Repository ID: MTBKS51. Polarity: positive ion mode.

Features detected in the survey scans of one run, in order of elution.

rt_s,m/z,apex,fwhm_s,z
1028,567.562,1.5e2,3,-
1028,437.385,1.4e2,24,-
1028,702.541,1.4e2,14,-
1028,498.506,1.3e2,17,-
1028,641.563,1.3e2,5,-
1028,502.438,1.3e2,15,-
1028,514.434,1.2e2,22,-
1028,770.595,1.2e2,4,1
1028,417.321,1.2e2,7,-
1028,415.307,1.1e2,5,-
1028,687.640,9.5e1,3,-
1028,714.682,8.8e1,6,-
1028,421.355,8.1e1,26,-
1028,432.355,5.0e1,5,-
1028,477.416,1.6e2,20,-
1028,647.627,1.3e2,5,-
1028,669.583,1.1e2,10,-
1028,661.648,1.0e2,8,-
1028,616.466,1.0e2,35,-
1028,406.339,8.2e1,18,-
1028,513.524,8.1e1,8,-
1029,629.550,1.7e2,18,-
1029,696.616,1.4e2,4,-
1029,515.427,1.4e2,21,-
1029,497.477,1.3e2,4,-
1029,540.449,1.1e2,8,-
1029,651.653,1.1e2,5,-
1029,692.701,1.1e2,14,-
1029,383.338,9.5e1,32,-
1029,744.585,9.0e1,5,-
1029,737.607,8.7e1,7,-
1029,556.579,8.3e1,24,-
1029,570.600,7.3e1,20,-
1029,416.314,5.1e1,4,-
1029,516.449,1.6e2,31,-
1029,613.541,1.6e2,6,-
1029,627.537,1.4e2,5,-
1029,671.584,1.4e2,4,-
1029,583.492,1.1e2,4,-
1029,595.492,9.8e1,4,-
